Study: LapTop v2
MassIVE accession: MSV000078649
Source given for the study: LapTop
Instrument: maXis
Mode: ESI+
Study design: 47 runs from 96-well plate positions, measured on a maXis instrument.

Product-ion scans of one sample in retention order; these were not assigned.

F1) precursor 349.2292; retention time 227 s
m/z	rel_int [%]
107.0509	100
108.0560	42
110.0307	47
110.9882	47
131.0872	46
133.0892	41
137.0643	58
144.0545	58
151.0341	45
158.9381	50
161.0636	43
167.0642	48
172.1190	42
173.0586	72
174.0498	41
175.1142	40
183.0919	44
197.0912	41
201.0444	40
201.0895	41
203.0683	41
213.1248	40
233.1009	50
246.0204	42
287.1829	43
297.0112	46
302.2086	42
333.2013	57

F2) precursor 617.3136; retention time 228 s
m/z	rel_int [%]
105.0708	27
123.0806	41
131.0838	39
141.0906	23
147.0771	30
149.0915	33
152.1284	23
165.0883	30
177.0594	24
179.0699	31
226.1389	23
295.1496	24
305.1310	24
306.1030	27
317.0928	27
318.6956	23
335.0916	100
335.1744	28
343.1524	30
345.2036	23
349.1619	24
350.1916	26
351.1715	24
351.2125	25
391.1681	30
405.1818	31
485.2172	25
615.2388	41

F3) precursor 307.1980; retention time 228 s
m/z	rel_int [%]
80.1008	14
93.0684	15
95.0645	14
103.0536	15
105.0708	28
106.9898	13
107.0518	72
110.0640	13
117.9292	14
128.0597	14
131.0495	100
134.0714	14
142.0754	15
144.0555	23
144.0968	14
156.1848	14
157.1007	23
158.0802	15
159.0787	32
159.1229	13
171.0772	29
173.0965	25
174.0968	13
185.1006	26
197.1246	14
233.0673	15
291.1694	14
292.1679	14

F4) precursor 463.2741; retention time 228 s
m/z	rel_int [%]
98.9561	20
107.0492	100
115.0520	22
119.0819	17
121.0667	17
131.0467	28
133.0649	20
143.0897	19
145.0630	34
147.0454	19
147.0805	28
151.0743	18
157.1000	18
171.0765	21
173.0607	34
173.0951	32
174.0611	18
187.1161	18
188.1095	18
189.1310	16
197.0589	16
199.1077	16
205.1249	20
215.0670	18
307.1650	20
323.1461	16
349.1767	28
463.2699	46

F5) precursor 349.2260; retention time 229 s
m/z	rel_int [%]
90.9587	49
94.0435	38
95.0878	37
97.0662	38
105.0708	100
107.0845	38
124.9874	38
130.0668	38
133.0272	38
141.0764	46
144.0630	40
149.0974	64
151.0350	41
158.0742	54
165.0525	38
177.0951	39
179.0866	38
187.0467	43
187.1184	46
193.0809	45
194.1291	39
208.0746	41
223.1241	41
233.1250	40
290.2201	38
291.1050	72
347.1455	43
347.1816	78

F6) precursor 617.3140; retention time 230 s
m/z	rel_int [%]
75.9695	20
123.0406	23
125.0675	27
159.0770	29
165.0895	21
167.0695	25
179.0700	21
181.0523	35
184.0698	25
191.1068	22
211.0897	24
241.1355	35
259.1058	26
275.7734	22
297.0934	22
305.1369	21
335.0951	23
335.1894	25
351.2058	29
355.1775	23
387.0410	23
405.1860	26
437.2127	46
437.2500	26
437.2561	24
442.1475	25
615.2408	100
615.3002	26

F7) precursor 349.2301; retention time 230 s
m/z	rel_int [%]
97.0309	29
99.0439	52
105.0701	31
110.1079	33
119.9265	32
121.1010	28
123.0785	27
125.0578	46
128.0627	34
137.0596	32
143.0833	35
147.0889	31
147.1564	28
159.0827	29
165.0884	47
173.0883	32
175.0994	35
182.1083	30
191.0743	33
203.1447	29
207.1034	35
259.1474	34
266.2930	35
292.0491	29
333.2097	51
334.2306	30
346.1946	30
347.1815	100

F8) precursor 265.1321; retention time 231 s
m/z	rel_int [%]
91.0522	17
101.0355	10
102.0461	16
103.0520	22
115.0538	100
116.0597	14
117.0716	25
127.0539	14
128.0630	39
129.0671	14
130.0386	16
131.0504	14
144.0552	14
145.0627	18
147.0450	30
155.0541	12
156.0577	38
157.0647	10
158.0353	10
159.0430	10
167.0746	10
173.0601	30
175.0418	16
190.0637	56
201.0510	12
205.0844	12
217.0858	39
218.0929	10

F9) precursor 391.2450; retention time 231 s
m/z	rel_int [%]
99.0136	22
121.0645	30
123.0830	31
131.0876	24
147.0649	23
154.0797	24
173.1328	33
177.0587	22
183.1108	22
185.0587	26
191.0414	26
191.0658	24
199.2384	22
203.0910	22
204.8205	24
213.0784	27
213.1112	32
225.1697	22
235.0755	24
248.0865	25
251.1233	38
305.1647	22
306.8797	25
317.1925	24
333.1591	44
347.2286	31
373.2006	45
389.2496	100

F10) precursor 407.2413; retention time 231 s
m/z	rel_int [%]
46.0285	12
123.1359	12
131.0849	13
135.0764	12
166.1249	11
168.0804	11
177.0970	11
187.0714	11
207.0464	11
207.1062	11
209.1247	11
213.0755	13
217.1164	11
233.1526	13
251.1259	100
252.1262	13
256.8957	11
263.1645	11
265.1333	11
275.1195	12
293.1342	39
294.1323	12
334.2272	11
361.2050	15
389.1899	15
391.2052	12
405.1816	18
405.2173	25

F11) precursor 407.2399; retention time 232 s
m/z	rel_int [%]
93.0723	11
95.0490	10
105.0652	10
147.0817	10
151.0438	10
155.0908	11
163.0774	10
167.0674	10
180.0986	10
181.0504	11
187.0821	15
190.0969	12
211.0686	13
233.1162	15
236.1131	12
251.1249	100
252.1335	25
253.1390	10
265.1378	14
275.1307	15
293.1488	21
294.1403	18
295.1053	10
309.1642	18
389.1925	17
403.9341	11
405.1928	17
405.2181	20

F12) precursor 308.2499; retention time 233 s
m/z	rel_int [%]
93.0685	6
94.0643	13
95.0777	6
119.0856	7
122.0603	66
123.0658	30
135.0680	8
136.0752	65
137.0827	13
148.0740	11
149.0814	7
159.0800	5
162.0907	5
165.1259	6
173.1328	7
177.0914	5
178.1220	7
179.1291	28
190.1232	6
192.1382	19
204.1402	7
206.1573	16
262.2148	29
263.2192	5
264.1621	9
290.2108	100
291.2094	13
292.2107	8

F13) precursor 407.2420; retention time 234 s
m/z	rel_int [%]
48.0166	24
104.0627	22
105.0672	38
107.0455	25
123.0454	56
125.0609	22
130.0397	22
145.0965	30
157.0734	24
165.0893	35
174.1469	22
207.0949	23
229.0521	34
233.1130	66
251.1242	100
251.1559	25
252.1286	30
272.0284	24
293.1323	35
295.1356	22
347.2221	36
363.2100	31
379.2260	22
389.2006	31
390.2033	26
391.2093	28
391.2380	34
405.1832	46

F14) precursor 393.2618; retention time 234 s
m/z	rel_int [%]
106.9653	21
107.0146	22
117.0697	21
119.0506	22
125.8918	28
135.0070	21
149.0984	21
157.1067	23
160.0909	42
163.0754	22
163.1066	23
182.1164	23
189.1332	27
193.1663	24
197.0215	23
203.0924	45
207.1522	28
211.1467	23
227.1278	55
231.1509	21
236.0793	21
265.1359	21
277.1689	21
295.1533	23
300.1140	22
375.2155	44
377.1875	38
391.2105	100

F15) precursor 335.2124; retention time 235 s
m/z	rel_int [%]
95.0840	51
107.0434	49
116.0601	51
117.0757	57
121.0288	48
128.0810	45
133.1098	53
141.0765	52
144.0873	57
145.1084	47
152.0328	56
152.0573	86
156.0979	48
157.0235	49
165.0782	55
171.0823	91
175.0376	51
179.0585	63
189.0894	52
199.1036	46
201.0246	56
215.1471	54
234.1099	100
235.1577	72
247.1351	49
274.1314	47
278.3055	57
317.2242	46

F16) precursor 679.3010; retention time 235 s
m/z	rel_int [%]
107.0488	26
117.0673	24
121.0655	38
145.0711	21
147.0383	20
149.0578	24
157.0995	32
169.1001	19
173.0935	20
181.0464	18
191.1052	22
249.1524	20
265.1811	20
309.1147	18
313.1854	24
335.1819	37
337.2006	17
340.1790	20
341.1428	20
349.1973	37
350.2356	18
351.2130	100
352.2142	30
365.1802	24
367.2101	27
403.1693	19
449.2436	17
677.3896	18

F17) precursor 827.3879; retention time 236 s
m/z	rel_int [%]
105.0698	100
117.0701	64
121.0660	60
131.0865	99
135.0809	92
141.0865	83
155.0874	62
157.1086	64
161.1025	58
167.0728	77
185.1301	88
197.0828	68
199.1485	71
201.1243	86
213.0841	56
229.0834	61
245.1467	61
252.0801	60
265.1326	55
273.1503	62
291.1919	57
375.1074	69
375.2280	67
389.1840	57
391.2518	62
411.2528	58
451.2667	80
551.3214	65

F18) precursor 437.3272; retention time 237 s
m/z	rel_int [%]
79.9264	13
95.0848	12
107.0906	11
115.0532	11
121.1009	12
133.1166	11
147.0466	15
153.0028	12
175.0699	22
177.0399	16
177.0849	15
187.0793	11
195.1035	11
211.1253	12
224.1262	11
249.1365	11
265.1424	12
273.1411	12
285.0925	11
377.1948	14
377.2250	12
417.2440	18
418.7833	12
419.2781	14
422.2168	14
434.1909	13
435.2328	100
435.2619	40

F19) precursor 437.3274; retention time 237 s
m/z	rel_int [%]
75.9123	12
105.0691	21
107.0309	12
113.0146	12
119.0482	15
121.0644	12
131.0893	22
135.0798	14
137.0594	19
139.1205	14
145.1047	16
155.1105	12
161.0976	13
168.0937	12
176.1045	14
180.1011	12
184.0805	13
190.0639	12
198.0441	13
199.0700	13
216.7717	13
222.0115	16
263.1512	20
377.1944	15
377.2328	28
419.2723	31
420.2710	18
435.2378	100

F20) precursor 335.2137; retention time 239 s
m/z	rel_int [%]
83.0443	63
101.8953	56
103.0548	56
107.0824	63
109.0670	97
118.0350	63
127.0680	69
133.0615	69
133.9876	59
137.0580	100
157.1011	62
158.0792	57
161.0533	61
174.0470	59
196.0957	57
199.0725	66
201.0639	59
217.1115	60
219.1380	59
228.0430	59
237.1193	71
238.8188	64
258.0855	62
272.0149	57
277.2745	63
296.2609	57
317.1708	68
317.2063	57

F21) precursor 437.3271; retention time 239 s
m/z	rel_int [%]
107.0860	18
121.0703	15
125.0986	13
145.1001	14
152.1602	12
167.0679	21
171.0795	12
174.0653	13
194.0626	13
195.0500	14
203.1446	23
207.1376	15
209.0748	22
267.1664	14
271.1727	15
275.1268	12
279.1513	12
305.1851	12
317.1734	12
379.1951	16
384.2876	14
417.2276	13
417.2561	15
419.2330	14
419.2749	55
421.2711	14
435.2344	86
435.2625	100

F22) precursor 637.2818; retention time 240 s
m/z	rel_int [%]
93.0664	45
103.0548	31
105.0702	46
119.0861	37
163.0669	45
167.0674	36
169.0947	60
181.0638	34
209.1139	32
217.0800	34
225.1059	40
236.0427	32
259.1004	34
295.1495	56
335.1830	89
336.1880	50
345.0927	33
349.1922	34
351.2120	53
408.1722	39
440.1392	32
441.1510	35
467.1762	40
564.3681	39
576.3227	35
619.3519	36
635.2548	35
635.3453	100

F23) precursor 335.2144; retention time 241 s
m/z	rel_int [%]
95.0452	23
97.0604	24
105.0673	25
106.0623	28
109.1003	24
127.0861	29
129.0845	29
142.0741	25
144.0922	28
145.0725	29
148.0770	22
163.0432	22
167.0777	23
177.0693	23
187.0768	25
203.1449	25
207.1013	23
218.1473	23
271.0834	23
271.1076	25
277.1778	100
288.0834	24
291.1528	23
301.9806	31
315.2194	23
319.1824	23
320.1851	25
333.1665	55

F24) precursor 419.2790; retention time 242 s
m/z	rel_int [%]
109.0754	37
111.0825	37
114.0870	41
121.0379	39
123.0856	57
124.0888	42
129.0687	41
131.0457	36
136.9339	41
145.1036	36
147.0817	36
149.0937	37
156.0557	39
163.0770	45
165.0680	54
165.1268	41
167.0677	100
173.0591	54
181.0481	63
217.0841	49
218.0831	40
249.1131	39
269.1694	35
335.1841	56
401.2299	69
403.2471	82
417.1860	44
417.2175	97

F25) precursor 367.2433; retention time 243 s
m/z	rel_int [%]
105.0711	55
128.0541	34
132.8530	34
133.0341	34
139.0646	35
152.1089	38
167.1105	34
180.0683	39
181.1249	37
183.1165	39
192.0569	34
195.0808	34
195.1141	43
217.2319	38
223.0827	44
225.1069	41
228.0973	38
228.1484	39
267.1624	58
278.1397	34
286.7046	43
323.1344	37
325.1106	34
338.1539	34
364.0988	42
365.1430	34
365.1952	100
365.2325	45

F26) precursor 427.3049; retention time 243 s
m/z	rel_int [%]
105.0759	34
109.0641	51
116.9595	35
119.0848	47
120.0899	38
123.0769	38
137.0659	40
141.0705	32
148.0528	31
149.0610	30
163.0329	30
175.0981	35
176.0519	30
177.0539	32
179.1072	36
205.1297	43
207.1120	30
223.1598	32
225.1126	30
227.0833	30
251.1651	50
275.1331	47
351.2250	36
354.2439	33
369.0863	31
411.0431	30
425.2133	100
425.2435	52

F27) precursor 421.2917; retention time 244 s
m/z	rel_int [%]
90.0262	23
93.0684	21
119.0831	35
126.0971	24
137.0585	31
156.0905	30
159.0534	26
159.0867	23
167.0672	31
167.1079	29
177.0912	33
188.1580	22
189.1030	22
202.0578	21
223.0988	22
229.1537	21
233.0373	27
249.1070	21
252.1022	22
302.1152	21
303.1837	21
307.1443	35
309.1604	21
335.1811	43
343.9745	24
367.1977	22
403.2517	60
419.2406	100

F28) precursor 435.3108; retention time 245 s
m/z	rel_int [%]
138.0648	37
157.1012	75
181.0484	54
183.0973	37
199.0896	38
205.1336	40
207.1350	40
213.0813	46
233.1099	56
251.1279	49
251.1617	37
255.1107	38
275.1530	42
291.1884	48
292.2124	40
317.1724	46
331.0356	37
335.1820	100
366.2001	38
377.2339	70
379.2121	46
399.2498	49
417.2256	74
417.2581	77
418.2623	37
419.2725	69
432.2351	53
433.2452	77

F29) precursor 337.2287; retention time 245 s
m/z	rel_int [%]
62.9664	41
107.0452	47
107.0839	49
111.0846	58
112.9662	59
115.0493	47
119.0874	52
123.0785	49
127.0771	48
128.0608	58
136.1184	43
140.1051	48
145.0646	48
153.0915	58
155.0912	48
166.0723	42
167.0306	50
167.0661	90
169.0544	53
192.0817	54
197.0941	52
226.0866	49
263.1902	42
263.8132	47
291.1595	46
301.6765	54
319.1885	53
335.1813	100

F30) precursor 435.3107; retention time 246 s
m/z	rel_int [%]
109.0650	26
109.1024	23
113.8450	22
119.0906	22
121.1022	26
122.0328	23
131.0894	25
131.9926	25
145.0629	25
181.0472	59
188.9226	25
205.1279	24
211.0311	22
251.1225	32
251.1606	64
286.0382	23
315.9258	27
321.1837	23
335.1826	82
361.2018	24
375.2165	30
377.2387	40
391.2438	40
417.2602	94
419.2783	81
420.2669	38
433.2165	53
433.2558	100

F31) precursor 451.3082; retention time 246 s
m/z	rel_int [%]
107.0845	10
161.0963	8
165.0895	9
191.0990	9
195.1013	9
203.1144	12
214.1857	8
234.1152	15
251.1280	26
251.1573	10
262.9289	8
309.1635	9
317.1701	13
333.1671	12
335.1818	100
336.1854	18
349.1970	14
376.2121	8
377.1923	21
378.2026	12
392.2421	10
393.2205	8
431.2490	8
433.2532	28
434.2593	8
435.2680	10
448.2977	9
449.2437	37

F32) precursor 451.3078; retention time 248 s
m/z	rel_int [%]
97.1034	10
109.0732	10
121.0659	16
177.0550	10
181.0819	11
203.1503	13
210.9269	10
225.1074	13
233.0795	12
251.1234	29
265.1429	12
267.1558	12
271.9855	10
279.1541	10
291.1555	12
309.1660	25
333.1566	11
335.1837	100
336.1860	31
336.2329	13
349.1964	33
351.2161	11
377.1896	29
393.2221	18
431.2560	10
433.2533	30
434.2536	11
449.2518	70

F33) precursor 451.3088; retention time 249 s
m/z	rel_int [%]
83.0335	10
105.0713	12
112.0697	8
137.0200	10
141.0907	11
157.0260	8
159.1153	10
171.1021	9
171.1171	9
203.1023	8
225.0895	10
233.1156	10
251.1283	42
286.1290	10
291.1661	11
293.1400	9
309.1648	20
333.1973	8
335.1824	100
336.1854	9
349.2052	13
375.2155	8
377.1961	20
391.2054	9
393.2238	28
433.2557	23
434.2635	12
449.2456	49

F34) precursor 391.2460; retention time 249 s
m/z	rel_int [%]
91.0593	53
95.0840	61
105.0366	53
109.1041	65
117.0778	53
124.0555	55
133.1065	65
147.0769	54
149.0284	73
149.0951	94
158.8479	70
165.0910	63
169.0673	57
181.0446	63
182.9654	56
192.0954	62
205.0510	63
227.1354	57
239.1295	79
249.1430	69
275.1568	71
287.1458	79
291.1529	67
302.1775	61
332.1508	87
333.1700	92
375.1971	57
389.1951	100

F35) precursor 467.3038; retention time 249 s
m/z	rel_int [%]
71.9881	15
82.9194	19
89.8715	16
119.0918	16
121.0638	18
133.0992	17
135.0463	24
137.0641	15
138.0531	15
153.0521	15
156.1352	18
163.1139	16
168.1042	23
175.0730	16
234.9474	16
247.8954	16
251.1241	100
261.1145	30
265.1446	27
291.1584	23
293.1356	41
294.1365	16
309.1671	21
397.1725	22
407.2405	18
449.2562	20
453.2112	18
465.2762	69

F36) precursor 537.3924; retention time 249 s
m/z	rel_int [%]
120.0921	13
139.1167	10
147.0469	14
147.1203	22
173.0535	10
179.1019	16
189.0511	13
222.0621	10
227.1792	11
238.2109	10
244.1090	13
259.0642	10
289.2253	10
294.0747	11
301.1392	14
349.1930	14
379.2047	12
380.6712	10
419.2104	13
419.2447	12
420.2206	11
437.2623	13
479.2637	18
493.2907	13
517.3087	14
519.3280	31
520.3327	16
535.3213	100

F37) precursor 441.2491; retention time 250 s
m/z	rel_int [%]
67.8826	24
107.0849	16
123.0452	29
152.0686	17
154.0181	16
159.0385	17
159.1363	20
173.0946	16
175.0685	27
183.1189	20
193.1194	16
197.0765	50
225.0652	17
225.0905	30
231.1204	25
233.8789	16
245.1168	17
249.1463	23
253.1072	42
261.1101	100
262.1122	23
264.0747	16
267.1190	47
270.0086	18
281.1159	16
285.1176	19
289.1172	16
386.2828	16

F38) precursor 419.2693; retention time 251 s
m/z	rel_int [%]
103.0550	34
107.0842	28
125.0928	32
147.0456	25
153.0902	38
157.0855	61
158.0895	24
163.0727	19
167.0686	26
168.0750	18
171.1008	52
172.1051	29
188.0655	25
194.9282	18
207.1002	22
213.1125	48
223.1333	27
227.1261	100
231.1221	65
232.1275	16
245.1391	71
286.1298	43
319.1612	16
335.1852	19
365.1947	16
383.2091	33
401.2235	20
417.2248	18

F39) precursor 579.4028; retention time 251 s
m/z	rel_int [%]
153.0513	20
227.1434	15
249.1181	19
261.1101	17
295.0938	16
310.1716	15
323.0971	32
324.0937	21
333.1389	17
335.1852	15
337.1069	20
337.2013	17
350.1972	17
353.0905	23
355.1185	40
363.2017	17
367.1637	18
367.1974	17
379.2148	18
437.2466	21
463.2691	23
464.2596	19
523.3182	18
524.3243	15
527.3706	15
559.3669	17
576.3123	23
577.3301	100

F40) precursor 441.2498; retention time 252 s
m/z	rel_int [%]
110.0786	16
129.0694	16
133.1015	15
136.0788	17
154.1931	16
155.0883	16
157.0771	17
157.0931	18
161.0652	18
163.0455	16
163.0851	16
165.9556	17
169.1059	17
185.0369	19
197.0798	48
203.1021	16
205.1276	25
245.8736	18
246.1263	16
253.1050	31
261.1065	100
262.1189	18
267.1168	23
275.1295	16
283.2066	16
300.1206	16
319.1786	17
382.2906	18

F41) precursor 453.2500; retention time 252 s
m/z	rel_int [%]
53.9566	9
95.0868	9
105.0731	22
119.0862	9
141.0728	10
171.1008	9
171.9442	11
175.1064	9
185.1334	13
209.0792	27
215.1324	9
225.0978	11
251.1235	15
261.1094	13
291.1578	12
293.1366	15
309.1685	27
335.1831	32
351.1739	11
391.2198	14
393.2296	18
433.2538	27
433.2981	9
434.2523	11
450.2157	9
450.2511	13
451.2141	12
451.2643	100

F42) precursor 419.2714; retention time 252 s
m/z	rel_int [%]
97.0979	30
107.0846	20
111.0789	21
111.0970	18
125.0944	26
135.0478	16
153.0881	16
157.0876	24
168.0771	16
169.1022	16
171.1011	31
181.0535	15
191.0701	18
213.1139	100
214.1155	35
223.1300	15
227.1268	68
231.1232	84
245.1395	68
256.1437	18
279.1536	16
291.1898	16
319.1559	16
333.2133	21
383.1987	18
401.2123	31
402.2216	16
417.2255	16

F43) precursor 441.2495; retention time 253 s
m/z	rel_int [%]
109.1006	26
122.9658	32
149.0966	36
151.1072	29
153.0887	25
158.0866	30
159.1334	33
173.1351	27
175.0391	26
192.0924	26
195.1055	26
197.0763	32
199.0443	27
209.8365	27
235.1025	36
251.1293	35
253.1005	25
261.1081	100
262.1172	43
268.1187	26
285.1270	25
299.1243	30
300.2202	29
321.1886	26
359.0954	25
365.2282	27
383.2473	26
439.2583	42

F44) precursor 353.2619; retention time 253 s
m/z	rel_int [%]
82.0254	13
91.0535	18
95.0508	12
96.0948	14
105.0718	13
115.0542	12
119.0807	20
121.0641	14
129.0659	13
131.0824	12
133.1142	13
138.0506	14
149.0948	12
153.0887	12
156.9834	13
161.0981	13
163.1165	12
176.0807	14
188.0705	12
194.0652	13
203.1104	13
213.1593	12
223.0170	20
233.1157	13
234.0730	13
240.0709	13
335.2087	14
351.2131	100

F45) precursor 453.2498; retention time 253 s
m/z	rel_int [%]
95.0914	13
109.1022	13
113.0970	13
133.0995	13
145.1010	16
147.1152	24
148.0622	15
149.0997	14
157.1030	17
159.0406	14
197.0770	14
209.0833	17
213.1244	16
219.1142	13
230.0743	17
245.1972	14
261.1067	17
267.1546	13
279.1623	19
293.1292	19
335.1796	40
336.1813	17
352.2214	14
377.1846	14
394.2245	14
408.1690	13
433.2579	30
451.2636	100

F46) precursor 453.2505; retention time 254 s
m/z	rel_int [%]
98.0207	11
106.0637	10
134.0936	11
159.1085	15
170.0642	14
177.0904	15
184.0780	10
191.1173	12
193.1027	14
204.1408	11
205.1307	11
209.0773	47
209.1076	10
226.1254	11
235.1425	12
243.0600	15
252.1345	11
254.0889	12
261.1070	22
267.1223	19
285.1456	11
326.1727	11
335.1805	16
341.2655	11
351.1723	13
375.2087	12
433.2540	19
451.2635	100

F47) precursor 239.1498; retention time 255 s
m/z	rel_int [%]
58.8984	6
71.0530	4
74.0818	4
91.0513	4
105.0332	100
105.0706	4
106.0382	11
108.0890	3
117.0154	4
117.0886	4
119.0809	4
123.0448	4
124.9897	3
135.0370	4
146.0225	3
149.9924	3
154.1191	4
163.0738	31
164.0830	7
181.0954	4

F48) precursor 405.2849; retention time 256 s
m/z	rel_int [%]
97.1009	35
105.0735	18
107.0855	22
109.1046	10
125.0964	24
135.0824	16
143.1076	10
157.0984	11
160.9930	11
171.1017	100
172.1045	12
179.1033	10
199.1296	12
207.0951	11
217.1424	45
218.1431	14
227.1267	83
228.1309	11
245.1378	51
246.1388	22
277.1762	12
291.1596	10
307.1516	12
363.2496	11
369.2271	20
387.2379	50
388.2435	15
403.2283	10

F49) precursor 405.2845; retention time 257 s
m/z	rel_int [%]
63.0864	26
95.0898	29
107.0442	32
107.0840	39
109.1075	26
125.0975	36
128.0609	25
145.0749	32
153.0945	28
156.0955	25
161.0485	32
171.1012	67
178.0577	25
181.1039	27
217.1402	50
227.1289	100
228.1264	35
245.1387	90
246.1391	40
291.1551	31
293.2098	31
333.1607	61
345.2034	27
362.2496	27
363.2191	26
369.2263	47
387.2371	29
403.2099	32

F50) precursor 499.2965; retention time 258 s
m/z	rel_int [%]
98.0070	6
107.0811	10
119.0865	10
122.1054	6
123.0785	9
125.0583	17
137.0853	5
142.0789	9
151.0766	5
153.0882	10
157.1009	6
160.0759	6
161.0942	6
165.0904	6
171.0798	9
177.1284	7
191.0661	7
204.1551	5
247.1353	8
261.1090	100
262.1150	7
263.1160	8
271.1057	6
287.1661	7
441.2194	6
461.2495	6
496.2594	7
497.2320	19

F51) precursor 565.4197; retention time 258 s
m/z	rel_int [%]
85.9195	11
119.0507	11
147.1205	12
155.1134	12
177.0853	18
187.0715	11
200.1237	12
235.0757	17
249.1453	12
280.1600	16
297.1624	15
307.1552	11
312.0993	11
321.1583	11
337.2003	20
349.1986	13
350.2026	22
363.2421	11
383.2122	16
391.2114	14
435.2721	14
447.2274	12
447.2617	12
532.3447	12
547.3604	14
561.7599	11
563.1868	12
563.3534	100
